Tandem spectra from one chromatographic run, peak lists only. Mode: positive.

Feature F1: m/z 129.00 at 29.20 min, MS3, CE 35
{"ms2": [[83.909, 1.000], [101.004, 0.150], [110.885, 0.076]]}

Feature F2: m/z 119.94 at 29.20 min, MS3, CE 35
{"ms2": [[52.969, 0.048], [78.974, 0.080], [90.958, 0.080], [92.345, 0.059], [93.007, 1.000], [102.802, 0.819]]}

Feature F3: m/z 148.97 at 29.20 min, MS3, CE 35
{"ms2": [[130.930, 1.000]]}

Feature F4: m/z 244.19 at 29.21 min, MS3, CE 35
{"ms2": [[114.828, 0.033], [129.926, 0.035], [147.054, 1.000], [209.295, 0.053], [226.259, 0.063], [227.154, 0.658]]}

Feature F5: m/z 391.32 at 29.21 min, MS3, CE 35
{"ms2": [[227.310, 0.141], [238.285, 0.080], [247.155, 0.200], [256.222, 0.877], [274.414, 0.118], [292.089, 1.000], [328.010, 0.042], [346.306, 0.077], [355.997, 0.090], [373.260, 0.554], [374.342, 0.030]]}

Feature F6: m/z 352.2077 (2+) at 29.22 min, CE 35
{"ms2": [[173.161, 0.154], [200.960, 0.226], [343.281, 0.559], [503.415, 1.000], [504.494, 0.049], [571.392, 0.049]]}

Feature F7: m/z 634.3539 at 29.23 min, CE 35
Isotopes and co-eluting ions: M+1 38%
{"ms2": [[227.057, 0.048], [244.202, 1.000], [256.115, 0.034], [292.078, 0.143], [343.200, 0.427], [373.393, 0.090], [391.343, 0.808], [488.455, 0.115], [616.266, 0.069], [617.548, 0.076]]}

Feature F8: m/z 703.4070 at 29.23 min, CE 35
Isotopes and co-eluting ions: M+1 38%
{"ms2": [[458.359, 0.047], [571.490, 0.111], [686.423, 1.000]]}

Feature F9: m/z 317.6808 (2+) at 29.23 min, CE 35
{"ms2": [[136.098, 0.059], [147.067, 0.071], [244.156, 0.244], [292.162, 0.273], [295.122, 0.150], [300.305, 0.202], [309.238, 1.000], [343.205, 0.611], [373.335, 0.064], [374.223, 0.065], [391.325, 0.192], [471.358, 0.233], [488.401, 0.215], [502.377, 0.144]]}

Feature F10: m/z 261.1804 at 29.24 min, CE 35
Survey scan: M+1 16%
{"ms2": [[84.008, 0.045], [128.985, 0.912], [129.969, 0.082], [147.001, 0.365], [243.125, 1.000], [244.180, 0.103]]}

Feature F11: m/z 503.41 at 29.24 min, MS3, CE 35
{"ms2": [[371.293, 0.045], [486.472, 1.000]]}

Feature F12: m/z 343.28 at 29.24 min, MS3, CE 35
{"ms2": [[133.113, 0.061], [299.804, 0.066], [300.713, 0.087], [325.869, 0.037], [334.724, 1.000]]}

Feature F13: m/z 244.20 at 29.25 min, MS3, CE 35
{"ms2": [[129.075, 0.036], [129.893, 0.069], [147.010, 1.000], [226.602, 0.120], [227.219, 0.671]]}

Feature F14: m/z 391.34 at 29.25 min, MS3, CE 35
{"ms2": [[118.536, 0.076], [138.970, 0.125], [189.901, 0.077], [210.240, 0.235], [227.289, 0.188], [238.219, 0.061], [238.955, 0.069], [247.019, 0.085], [256.161, 0.930], [275.300, 0.109], [292.247, 0.755], [345.341, 0.427], [373.296, 1.000], [374.319, 0.108]]}

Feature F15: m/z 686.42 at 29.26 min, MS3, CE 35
{"ms2": [[458.371, 0.247], [469.053, 0.122], [571.284, 0.249], [573.469, 0.335], [588.521, 0.214], [614.510, 1.000], [625.734, 0.146], [641.783, 0.139], [642.521, 0.258], [651.432, 0.275], [656.471, 0.093], [658.380, 0.189], [668.452, 0.470], [669.526, 0.425]]}

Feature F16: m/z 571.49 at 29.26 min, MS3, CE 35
{"ms2": [[415.277, 0.046], [458.328, 1.000], [543.506, 0.736], [553.770, 0.060]]}

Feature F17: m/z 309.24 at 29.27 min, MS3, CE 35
{"ms2": [[135.950, 0.067], [227.294, 0.065], [230.766, 0.077], [244.293, 0.066], [247.083, 0.046], [275.164, 0.059], [291.912, 0.056], [295.195, 0.151], [300.300, 1.000]]}

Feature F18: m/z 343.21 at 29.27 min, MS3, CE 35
{"ms2": [[129.946, 0.067], [146.994, 0.146], [169.128, 0.100], [197.119, 0.405], [244.104, 1.000]]}

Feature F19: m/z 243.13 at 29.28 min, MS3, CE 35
{"ms2": [[129.047, 1.000], [197.080, 0.242], [225.095, 0.158]]}

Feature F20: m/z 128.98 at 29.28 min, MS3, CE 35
{"ms2": [[83.912, 1.000], [101.031, 0.108], [111.019, 0.079]]}

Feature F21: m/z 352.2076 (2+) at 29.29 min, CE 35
{"ms2": [[173.103, 0.164], [200.987, 0.245], [343.274, 0.574], [503.403, 1.000], [504.431, 0.054], [571.434, 0.063]]}

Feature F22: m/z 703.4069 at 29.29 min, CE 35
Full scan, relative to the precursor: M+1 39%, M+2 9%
{"ms2": [[458.346, 0.071], [571.436, 0.115], [686.472, 1.000]]}

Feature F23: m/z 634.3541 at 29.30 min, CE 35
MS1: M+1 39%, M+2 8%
{"ms2": [[227.134, 0.083], [244.101, 1.000], [292.247, 0.260], [343.240, 0.517], [373.358, 0.064], [391.273, 0.958], [488.379, 0.076], [616.374, 0.097], [617.462, 0.123]]}

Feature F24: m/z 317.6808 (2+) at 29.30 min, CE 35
{"ms2": [[129.062, 0.078], [147.093, 0.081], [244.141, 0.279], [247.152, 0.069], [292.266, 0.404], [295.123, 0.189], [300.419, 0.235], [309.154, 1.000], [309.848, 0.129], [343.206, 0.740], [391.379, 0.257], [471.414, 0.334], [488.383, 0.228], [502.311, 0.147]]}

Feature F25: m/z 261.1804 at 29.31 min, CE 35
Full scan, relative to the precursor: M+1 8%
{"ms2": [[83.987, 0.051], [129.010, 0.917], [130.039, 0.096], [146.989, 0.401], [243.209, 1.000], [244.203, 0.103]]}

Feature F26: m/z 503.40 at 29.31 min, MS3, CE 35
{"ms2": [[258.199, 0.034], [371.351, 0.050], [486.341, 1.000]]}

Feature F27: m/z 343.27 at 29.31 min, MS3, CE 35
{"ms2": [[133.051, 0.044], [286.195, 0.042], [299.774, 0.033], [325.778, 0.036], [334.714, 1.000], [335.342, 0.040]]}

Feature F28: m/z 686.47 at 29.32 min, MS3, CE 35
{"ms2": [[458.278, 0.225], [543.484, 0.086], [554.355, 0.093], [571.558, 0.135], [573.437, 0.330], [588.528, 0.220], [614.571, 1.000], [627.293, 0.086], [641.474, 0.088], [642.546, 0.154], [651.355, 0.136], [658.507, 0.123], [668.480, 0.434], [669.509, 0.289]]}

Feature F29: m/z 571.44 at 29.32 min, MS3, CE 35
{"ms2": [[458.370, 0.975], [543.470, 1.000], [554.212, 0.039]]}

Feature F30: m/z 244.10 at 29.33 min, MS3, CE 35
{"ms2": [[70.224, 0.031], [101.025, 0.043], [114.880, 0.042], [130.066, 0.047], [147.105, 1.000], [198.198, 0.037], [226.092, 0.112], [227.196, 0.633]]}

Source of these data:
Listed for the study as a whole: food metagenome, blank sample
MS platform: LTQ-FT (Thermo Fisher Scientific)
This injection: food: Cheese (Parmesan); organism: food metagenome
Dataset: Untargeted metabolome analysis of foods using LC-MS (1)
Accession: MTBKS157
